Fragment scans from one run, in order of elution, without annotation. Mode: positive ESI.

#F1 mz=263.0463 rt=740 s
[245.2017, 100%]
[221.9977, 20%]
[149.1498, 13%]
[105.0408, 13%]
[203.2021, 8%]
[207.1049, 8%]
[151.0643, 8%]
[183.0112, 8%]
[135.0148, 7%]
[221.1397, 7%]
[228.2441, 7%]
[161.1161, 7%]
[121.1107, 7%]
[235.2157, 6%]
[163.1210, 5%]
[217.0303, 5%]
[199.2003, 4%]
[220.0883, 4%]
[219.0791, 3%]
[225.1173, 3%]
[128.8748, 3%]
[201.1904, 3%]
[123.1412, 2%]
[141.1525, 2%]
[204.0416, 2%]

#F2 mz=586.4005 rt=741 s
[487.3027, 100%]
[526.2722, 30%]
[569.4585, 27%]
[541.4141, 11%]
[545.3035, 11%]
[431.2119, 8%]
[527.2224, 7%]
[523.3867, 7%]
[568.3231, 6%]
[505.3401, 3%]
[546.1898, 3%]
[551.4525, 3%]
[488.3985, 3%]
[465.4361, 3%]
[522.3875, 3%]
[528.3676, 3%]
[576.9793, 3%]
[558.1946, 2%]
[456.2307, 2%]
[319.2549, 2%]
[405.4211, 2%]
[509.4243, 2%]
[542.4753, 2%]

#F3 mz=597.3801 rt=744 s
[552.2516, 100%]
[449.3023, 95%]
[541.2600, 89%]
[580.2603, 59%]
[579.3118, 46%]
[553.2497, 44%]
[534.5154, 44%]
[533.6522, 41%]
[539.3889, 39%]
[537.2156, 36%]
[588.9669, 34%]
[456.4069, 33%]
[422.3025, 30%]
[499.3280, 29%]
[562.5178, 29%]
[351.3473, 28%]
[355.2133, 26%]
[561.1766, 24%]
[555.6403, 24%]
[285.1874, 23%]
[574.9973, 23%]
[509.3863, 23%]
[340.2177, 23%]
[494.4415, 22%]
[329.3487, 21%]
[376.2185, 20%]
[357.1986, 20%]
[295.8787, 20%]
[450.1948, 18%]
[385.2282, 18%]
[356.1611, 18%]
[567.1953, 17%]
[570.3322, 17%]
[521.4669, 16%]
[535.3022, 16%]
[366.2038, 15%]

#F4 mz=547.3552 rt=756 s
[538.2944, 100%]
[502.3033, 82%]
[538.9411, 35%]
[530.4587, 26%]
[475.3239, 22%]
[529.3166, 16%]
[487.2873, 8%]
[405.3593, 6%]
[488.3002, 4%]
[375.3892, 2%]

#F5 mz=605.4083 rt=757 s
[547.4043, 100%]
[546.4104, 15%]
[596.5338, 12%]
[560.5619, 6%]
[361.2482, 6%]
[265.2506, 4%]
[582.6337, 3%]
[542.3611, 3%]
[545.3174, 3%]

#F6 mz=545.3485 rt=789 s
[528.4216, 100%]
[482.4843, 18%]
[527.4143, 9%]
[471.1114, 7%]
[500.5169, 6%]
[457.4188, 6%]
[485.4521, 5%]
[401.3453, 5%]
[458.3437, 4%]
[510.4186, 4%]
[466.6928, 4%]
[486.4151, 4%]
[502.6871, 4%]
[440.2427, 3%]
[481.8637, 3%]
[446.2285, 3%]
[526.7380, 3%]
[455.0478, 3%]
[370.3476, 3%]
[536.3683, 3%]
[451.3041, 3%]
[501.9282, 3%]
[509.1615, 3%]
[389.1930, 3%]
[461.2710, 3%]
[184.1056, 2%]
[297.3467, 2%]
[387.3867, 2%]
[160.1981, 2%]
[345.2455, 2%]
[487.3570, 2%]
[311.1904, 2%]
[133.1580, 2%]
[399.2816, 2%]
[269.0903, 2%]

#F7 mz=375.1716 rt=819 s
[319.1093, 100%]
[263.0467, 68%]
[375.1720, 36%]

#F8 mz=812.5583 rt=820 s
[795.5819, 100%]
[627.5746, 33%]
[794.6135, 26%]
[751.5929, 2%]

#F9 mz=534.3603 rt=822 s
[377.1780, 100%]
[433.2396, 96%]
[376.1750, 80%]
[489.3024, 41%]
[432.2377, 39%]
[375.1699, 19%]
[488.2986, 7%]
[431.2361, 5%]
[534.3628, 5%]
[133.8521, 3%]
[286.7493, 3%]
[229.7612, 3%]
[410.1135, 3%]
[98.0953, 3%]
[332.8412, 2%]

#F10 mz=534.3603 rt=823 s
[489.3613, 100%]
[488.4030, 35%]
[433.3023, 20%]
[432.3015, 13%]
[490.0087, 6%]
[487.5618, 4%]

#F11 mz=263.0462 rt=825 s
[245.2403, 100%]
[183.1440, 32%]
[204.9637, 23%]
[221.1099, 19%]
[246.2748, 15%]
[165.0574, 12%]
[163.1792, 12%]
[206.1273, 10%]
[135.1583, 9%]
[175.1435, 8%]
[221.9896, 7%]
[178.1410, 7%]
[169.0795, 7%]
[167.0603, 6%]
[123.0878, 6%]
[220.2688, 5%]
[203.1544, 4%]
[161.2091, 3%]
[153.0936, 3%]
[201.1491, 3%]
[198.1346, 3%]
[180.8181, 3%]
[231.2474, 3%]
[144.1520, 3%]
[151.0266, 3%]
[172.0478, 2%]
[97.0903, 2%]
[131.0413, 2%]

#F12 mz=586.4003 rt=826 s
[487.2439, 100%]
[526.2576, 18%]
[545.2811, 17%]
[569.5385, 12%]
[431.1936, 12%]
[568.4222, 8%]
[540.9523, 8%]
[525.3721, 6%]
[523.4941, 6%]
[541.7982, 4%]
[499.0715, 3%]
[481.0507, 3%]
[488.1916, 3%]
[445.3302, 3%]
[530.2125, 3%]
[550.3467, 3%]
[512.4560, 2%]

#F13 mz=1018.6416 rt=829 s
[532.3715, 100%]
[531.2950, 68%]
[533.1195, 9%]
[1002.9629, 7%]
[878.6694, 6%]
[500.2077, 5%]
[703.2222, 4%]
[958.2352, 4%]
[525.4109, 4%]
[973.2919, 4%]
[918.7010, 3%]
[363.0527, 3%]
[982.7710, 3%]
[888.5692, 2%]
[423.1392, 2%]

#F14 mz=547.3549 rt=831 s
[502.3457, 100%]
[530.4480, 36%]
[529.4426, 26%]
[487.3288, 20%]
[488.3520, 16%]
[538.1859, 10%]
[501.4832, 8%]
[405.3587, 7%]
[538.9543, 6%]
[491.1860, 3%]

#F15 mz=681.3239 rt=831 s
[194.9925, 100%]
[663.4827, 55%]
[664.4754, 19%]
[662.7080, 3%]

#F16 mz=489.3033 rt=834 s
[377.1780, 100%]
[376.1754, 59%]
[320.1125, 21%]
[321.1148, 17%]
[433.2412, 11%]
[375.1734, 8%]
[319.1089, 5%]
[432.2354, 3%]
[278.2191, 2%]
[147.0499, 2%]
[206.0426, 2%]

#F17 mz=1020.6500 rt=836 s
[534.2396, 100%]
[533.3668, 86%]
[976.5073, 84%]
[872.4664, 68%]
[376.3819, 64%]
[965.6329, 62%]
[948.5992, 61%]
[777.2842, 57%]
[957.9254, 57%]
[1002.3883, 52%]
[760.6095, 51%]
[532.2515, 49%]
[989.0714, 42%]
[621.4640, 39%]
[879.3862, 39%]
[961.3912, 32%]
[944.3495, 30%]
[1003.4128, 30%]
[984.7283, 27%]
[975.5050, 27%]
[770.1650, 25%]
[985.7430, 24%]
[622.8792, 23%]
[635.6578, 18%]
[684.7365, 18%]
[866.6401, 17%]
[535.1012, 17%]
[846.0164, 15%]
[933.7300, 14%]
[683.1916, 11%]
[974.6260, 10%]

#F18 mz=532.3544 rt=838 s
[375.1717, 100%]
[431.2341, 80%]
[487.2962, 28%]
[532.3540, 5%]
[319.1090, 4%]

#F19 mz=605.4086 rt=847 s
[547.3871, 100%]
[546.4032, 16%]
[560.4467, 5%]
[587.3912, 3%]
[265.2193, 2%]
[588.4873, 2%]
[548.3084, 2%]

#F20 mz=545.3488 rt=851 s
[527.3500, 100%]
[184.0293, 97%]
[184.9627, 20%]
[528.3993, 20%]
[500.3696, 2%]

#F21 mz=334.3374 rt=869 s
[334.3376, 100%]
[120.0888, 79%]
[119.0855, 71%]
[213.2403, 28%]
[121.0921, 19%]
[214.2438, 15%]
[212.2369, 10%]

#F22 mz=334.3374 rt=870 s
[213.1887, 100%]
[119.0400, 46%]
[120.0084, 42%]
[212.1949, 41%]
[214.1712, 36%]
[215.2545, 5%]
[121.0131, 5%]

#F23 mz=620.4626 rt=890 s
[575.4413, 100%]
[574.5112, 92%]
[573.6951, 12%]
[448.3091, 8%]
[292.2624, 7%]
[291.2386, 5%]
[449.3010, 5%]
[576.0690, 4%]
[336.2870, 3%]
[447.3074, 3%]
[293.2344, 3%]
[177.1048, 3%]
[531.4320, 2%]

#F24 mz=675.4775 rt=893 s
[617.5231, 100%]
[590.3917, 54%]
[619.3474, 54%]
[657.5306, 39%]
[630.4915, 27%]
[577.3627, 26%]
[559.4140, 20%]
[658.5209, 20%]
[618.6586, 14%]
[640.3466, 13%]
[615.5171, 13%]
[576.5640, 12%]
[639.4376, 10%]
[587.7679, 9%]
[629.5043, 9%]
[616.5248, 9%]
[575.4322, 9%]
[581.8495, 9%]
[321.1090, 9%]
[620.1890, 9%]
[638.1923, 7%]
[573.5292, 7%]
[570.4152, 7%]
[612.4105, 7%]
[611.7599, 6%]
[563.1147, 6%]
[643.3371, 6%]
[580.2321, 6%]
[600.4467, 6%]
[197.1212, 5%]
[179.2220, 5%]
[323.3335, 5%]
[525.4922, 5%]
[327.1811, 5%]
[487.4798, 5%]
[492.3567, 5%]

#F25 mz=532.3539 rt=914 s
[375.1715, 100%]
[431.2336, 23%]
[319.1083, 13%]
[133.0855, 3%]
[121.0646, 3%]
[487.3039, 2%]

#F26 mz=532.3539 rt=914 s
[487.3806, 100%]
[486.4193, 40%]
[431.2794, 12%]
[360.2599, 8%]
[361.2341, 5%]
[485.4417, 4%]
[359.2335, 3%]

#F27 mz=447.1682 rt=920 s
[335.1269, 100%]
[391.0949, 78%]
[431.0052, 32%]
[279.0720, 23%]
[289.0780, 18%]
[271.2411, 17%]
[141.0645, 16%]
[258.9659, 14%]
[223.0198, 9%]
[215.0569, 8%]
[241.1222, 7%]
[307.1816, 7%]
[164.9862, 7%]
[176.9968, 6%]
[429.3545, 6%]
[253.1378, 4%]
[209.1092, 4%]
[99.1149, 4%]
[392.0395, 3%]
[402.0870, 3%]
[159.0030, 3%]
[403.2667, 3%]
[243.1554, 3%]
[359.1806, 2%]
[133.0173, 2%]
[149.0620, 2%]
[343.1443, 2%]

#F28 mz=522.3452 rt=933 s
[184.0730, 100%]
[104.1070, 48%]
[185.0768, 35%]
[522.3454, 28%]
[186.0775, 24%]
[105.1102, 13%]
[504.3346, 10%]
[461.2032, 8%]
[106.1109, 2%]

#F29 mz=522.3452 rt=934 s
[504.3824, 100%]
[503.4158, 47%]
[184.0410, 24%]
[185.0379, 8%]
[461.2948, 4%]
[186.0132, 4%]
[505.3481, 4%]
[502.5173, 4%]

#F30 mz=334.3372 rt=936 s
[334.3376, 100%]
[120.0888, 50%]
[119.0854, 47%]
[213.2403, 13%]
[121.0920, 12%]
[214.2434, 7%]
[212.2368, 5%]
[215.2558, 2%]
[216.2593, 1%]
[137.1153, 1%]

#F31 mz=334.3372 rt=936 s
[213.2553, 100%]
[120.0761, 73%]
[119.0666, 65%]
[212.2544, 47%]
[214.2607, 43%]
[215.2444, 23%]
[216.2242, 10%]
[121.0744, 9%]

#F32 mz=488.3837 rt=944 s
[443.3834, 100%]
[442.4237, 25%]
[317.1963, 13%]
[316.2064, 12%]
[315.2060, 4%]

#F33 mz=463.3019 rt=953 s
[446.1288, 100%]
[407.1263, 40%]
[445.2408, 19%]
[297.1464, 10%]
[418.2018, 7%]
[446.7706, 4%]
[403.2158, 4%]
[454.9736, 4%]
[419.0174, 3%]
[444.3687, 3%]

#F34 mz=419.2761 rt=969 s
[275.1453, 100%]
[127.0778, 74%]
[293.1518, 50%]
[401.3304, 24%]
[149.0912, 11%]
[374.2576, 8%]
[71.0791, 8%]
[265.2983, 6%]
[377.1598, 5%]
[363.1532, 4%]
[275.8062, 4%]
[383.3575, 4%]
[345.3772, 4%]
[402.1221, 4%]
[375.1621, 4%]
[387.1989, 3%]
[359.1864, 3%]
[356.2600, 3%]
[396.9768, 3%]
[321.2877, 3%]
[261.2769, 3%]
[318.2728, 2%]
[334.0154, 2%]
[346.1795, 2%]
[360.0406, 2%]
[361.3971, 2%]
[187.2331, 2%]
[247.2536, 2%]
[297.1677, 2%]

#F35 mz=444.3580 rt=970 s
[399.3340, 100%]
[398.4049, 19%]
[273.1435, 17%]
[272.1639, 14%]
[271.1661, 5%]
[381.2318, 3%]

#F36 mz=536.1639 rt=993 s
[299.0614, 100%]
[281.0508, 81%]
[149.0446, 61%]
[415.0360, 38%]
[344.9759, 26%]
[359.0280, 14%]
[221.0839, 13%]
[341.0175, 11%]
[167.0550, 11%]
[223.0629, 11%]
[326.9652, 7%]
[239.0942, 7%]
[147.0653, 5%]
[225.0419, 4%]
[355.0682, 3%]
[184.0729, 2%]

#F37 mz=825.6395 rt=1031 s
[333.3343, 100%]
[332.3309, 91%]
[334.3365, 24%]
[440.1995, 8%]
[91.0547, 8%]
[616.0449, 7%]
[730.8544, 7%]
[687.2585, 7%]
[400.0468, 7%]
[671.9648, 7%]
[753.0374, 7%]
[609.3967, 6%]
[382.4161, 6%]
[184.9867, 6%]
[423.6802, 6%]
[186.0055, 6%]
[149.0377, 6%]
[482.9431, 6%]
[128.0162, 6%]
[525.6250, 6%]
[393.0660, 5%]

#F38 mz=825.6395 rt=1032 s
[332.2825, 100%]
[333.2780, 94%]
[334.2612, 29%]
[808.6848, 3%]
[640.5684, 3%]
[780.6705, 3%]

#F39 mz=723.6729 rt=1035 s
[706.5942, 100%]
[332.4050, 24%]
[705.5542, 12%]
[625.6719, 10%]
[662.5806, 6%]
[707.6205, 5%]
[602.3212, 5%]
[618.3625, 4%]
[184.0822, 4%]
[292.2052, 4%]
[637.4231, 4%]
[471.9238, 4%]
[678.7251, 4%]
[364.3086, 3%]
[539.5475, 3%]
[700.7192, 3%]
[624.5214, 3%]
[626.4536, 3%]
[538.5037, 3%]
[687.7881, 3%]
[580.4973, 3%]
[688.7306, 2%]
[363.2089, 2%]
[679.5280, 2%]
[638.5400, 2%]
[530.7220, 2%]
[568.6110, 2%]
[621.5071, 2%]
[256.1416, 2%]
[479.4103, 2%]
[599.6935, 2%]

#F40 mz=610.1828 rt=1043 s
[355.0692, 100%]
[285.0093, 30%]
[221.0838, 28%]
[299.0614, 17%]
[281.0508, 15%]
[149.0446, 15%]
[239.0943, 12%]
[400.9838, 11%]
[415.0362, 10%]
[418.9943, 6%]
[184.0730, 6%]
[266.9981, 5%]
[344.9757, 4%]
[167.0550, 4%]
[489.0528, 2%]

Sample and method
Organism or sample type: Mus musculus
Acquired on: LTQ Orbitrap Velos Pro
Preparation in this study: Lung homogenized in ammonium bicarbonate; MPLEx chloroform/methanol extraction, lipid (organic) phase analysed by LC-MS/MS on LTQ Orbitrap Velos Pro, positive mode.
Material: lung
Time: 1 days
Method: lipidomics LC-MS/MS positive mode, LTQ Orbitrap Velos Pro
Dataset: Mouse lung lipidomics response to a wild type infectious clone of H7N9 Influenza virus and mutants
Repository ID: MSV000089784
